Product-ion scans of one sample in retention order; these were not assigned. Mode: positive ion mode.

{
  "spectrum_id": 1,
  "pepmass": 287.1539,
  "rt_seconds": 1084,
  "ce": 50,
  "data": [[65.0213, 28], [97.0048, 40], [104.9930, 34], [177.0685, 87], [180.0811, 100]]
}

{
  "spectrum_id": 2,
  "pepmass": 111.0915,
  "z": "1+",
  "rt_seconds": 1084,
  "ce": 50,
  "data": [[70.0650, 14], [111.0916, 100]]
}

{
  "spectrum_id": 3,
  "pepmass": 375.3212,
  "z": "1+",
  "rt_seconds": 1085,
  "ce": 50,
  "data": [[57.4819, 99], [60.0752, 87], [62.7109, 83], [68.3336, 100], [83.7990, 90], [228.4392, 99]]
}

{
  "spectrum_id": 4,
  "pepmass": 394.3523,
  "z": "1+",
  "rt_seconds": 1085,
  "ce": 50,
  "data": [[80.4665, 100], [191.3713, 86], [323.2562, 93], [394.3470, 97]]
}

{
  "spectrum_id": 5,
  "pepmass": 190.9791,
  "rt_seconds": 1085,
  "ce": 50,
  "data": [[43.6125, 88], [79.7051, 93], [113.5022, 100], [166.1550, 85]]
}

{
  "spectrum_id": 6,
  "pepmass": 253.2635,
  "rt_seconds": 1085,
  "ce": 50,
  "data": [[95.7297, 28], [161.3564, 31], [237.1009, 30], [253.2633, 100]]
}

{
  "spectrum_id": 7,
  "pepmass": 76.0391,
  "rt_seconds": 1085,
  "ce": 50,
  "data": [[44.9166, 21], [76.0392, 100]]
}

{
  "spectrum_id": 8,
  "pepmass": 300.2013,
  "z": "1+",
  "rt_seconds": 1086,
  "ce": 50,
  "data": [[53.2327, 100], [66.6771, 79], [118.6315, 93], [135.6620, 94], [217.4018, 90]]
}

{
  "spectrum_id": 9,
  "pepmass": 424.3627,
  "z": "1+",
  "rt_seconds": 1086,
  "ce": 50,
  "data": [[144.8882, 80], [206.2605, 82], [210.0696, 100], [372.8665, 86]]
}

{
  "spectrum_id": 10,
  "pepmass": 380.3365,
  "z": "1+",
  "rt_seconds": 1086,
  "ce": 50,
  "data": [[50.0703, 92], [85.6449, 100], [155.2179, 97], [173.7560, 90]]
}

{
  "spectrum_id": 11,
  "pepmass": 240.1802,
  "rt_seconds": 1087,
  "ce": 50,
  "data": [[58.6216, 100], [122.3330, 90]]
}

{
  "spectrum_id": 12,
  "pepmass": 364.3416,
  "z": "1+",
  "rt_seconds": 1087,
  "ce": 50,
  "data": [[116.9452, 86], [138.6779, 100], [163.3224, 83], [212.1479, 80]]
}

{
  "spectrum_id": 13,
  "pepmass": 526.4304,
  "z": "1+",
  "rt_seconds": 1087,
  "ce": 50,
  "data": [[100.2807, 100], [150.7099, 94], [378.0533, 99]]
}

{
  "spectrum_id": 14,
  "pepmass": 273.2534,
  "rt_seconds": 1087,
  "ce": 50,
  "data": [[77.9698, 40], [130.9803, 34], [151.0345, 37], [167.0736, 60], [180.0804, 100], [206.1839, 46]]
}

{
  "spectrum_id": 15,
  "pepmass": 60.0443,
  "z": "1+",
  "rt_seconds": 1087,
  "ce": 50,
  "data": [[42.0337, 2], [43.0178, 34], [48.0655, 1], [60.0443, 100]]
}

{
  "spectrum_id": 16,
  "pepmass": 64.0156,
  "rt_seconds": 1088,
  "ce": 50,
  "data": [[42.4083, 81], [49.2407, 77], [55.4284, 100], [55.5447, 90], [58.8391, 93], [59.9854, 94], [60.4340, 92]]
}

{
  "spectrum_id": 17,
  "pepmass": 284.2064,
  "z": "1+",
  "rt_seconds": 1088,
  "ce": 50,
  "data": [[77.4535, 78], [101.0370, 98], [104.6107, 90], [149.9099, 100]]
}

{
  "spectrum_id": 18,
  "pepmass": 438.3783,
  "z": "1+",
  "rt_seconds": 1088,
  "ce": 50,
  "data": [[56.9149, 64], [67.2449, 62], [89.0600, 100], [94.4679, 71], [149.7628, 68], [399.5225, 81]]
}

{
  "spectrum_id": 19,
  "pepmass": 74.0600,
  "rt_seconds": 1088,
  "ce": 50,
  "data": [[46.0651, 100], [74.0600, 5]]
}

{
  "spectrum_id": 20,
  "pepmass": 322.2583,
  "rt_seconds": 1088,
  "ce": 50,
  "data": [[51.9058, 100], [54.5881, 94], [76.8364, 94], [167.2686, 94]]
}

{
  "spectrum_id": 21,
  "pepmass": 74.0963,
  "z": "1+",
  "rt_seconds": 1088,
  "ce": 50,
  "data": [[46.0651, 11], [74.0964, 100]]
}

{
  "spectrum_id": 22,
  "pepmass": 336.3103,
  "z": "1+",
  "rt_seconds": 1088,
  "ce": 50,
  "data": [[53.6699, 81], [54.2824, 89], [58.1484, 85], [61.1413, 90], [91.2981, 100], [152.9942, 84], [187.4505, 92], [199.9824, 85], [271.5725, 92], [303.8422, 82]]
}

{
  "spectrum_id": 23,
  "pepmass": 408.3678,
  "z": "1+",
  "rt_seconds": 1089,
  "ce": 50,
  "data": [[51.2346, 100], [60.3588, 92], [89.3238, 91], [94.6125, 96], [94.8385, 92], [105.8919, 83], [170.5382, 72], [254.5035, 78], [262.6347, 82], [293.5796, 81], [324.4056, 72], [340.2921, 90], [383.1509, 82]]
}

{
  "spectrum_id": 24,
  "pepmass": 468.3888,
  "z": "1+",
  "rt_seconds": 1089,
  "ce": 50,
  "data": [[70.8206, 91], [144.4725, 100], [152.2230, 97], [153.2580, 95], [459.0316, 98]]
}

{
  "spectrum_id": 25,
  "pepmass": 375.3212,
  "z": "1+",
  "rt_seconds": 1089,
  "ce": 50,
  "data": [[69.5398, 100], [70.7960, 89], [104.4297, 73], [136.3093, 79], [214.0636, 70]]
}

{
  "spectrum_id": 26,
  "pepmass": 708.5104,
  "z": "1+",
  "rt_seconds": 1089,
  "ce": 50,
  "data": [[251.0467, 16], [287.1883, 11], [327.0771, 79], [383.1381, 54], [439.2009, 61], [495.2639, 100], [551.3263, 85], [607.3873, 40]]
}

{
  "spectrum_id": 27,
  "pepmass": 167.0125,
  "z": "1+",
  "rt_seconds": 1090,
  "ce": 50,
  "data": [[40.9884, 59], [84.9595, 100], [95.0000, 69]]
}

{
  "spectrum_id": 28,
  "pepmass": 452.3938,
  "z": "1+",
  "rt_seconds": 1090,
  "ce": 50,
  "data": [[59.3711, 100], [112.8134, 89], [113.9569, 84], [115.3619, 83], [118.2091, 83], [201.9523, 90], [347.1812, 83]]
}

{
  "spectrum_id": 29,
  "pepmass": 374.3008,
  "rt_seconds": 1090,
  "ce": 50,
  "data": [[106.8850, 100], [289.1354, 95], [299.1956, 98], [305.1128, 83]]
}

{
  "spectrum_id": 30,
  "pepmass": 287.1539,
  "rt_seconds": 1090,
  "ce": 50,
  "data": [[52.9717, 23], [71.0496, 30], [74.9609, 23], [81.0693, 28], [99.0803, 30], [174.1745, 24], [177.0673, 96], [180.0808, 100]]
}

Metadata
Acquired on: Thermo Orbitrap Exploris 240
Sample: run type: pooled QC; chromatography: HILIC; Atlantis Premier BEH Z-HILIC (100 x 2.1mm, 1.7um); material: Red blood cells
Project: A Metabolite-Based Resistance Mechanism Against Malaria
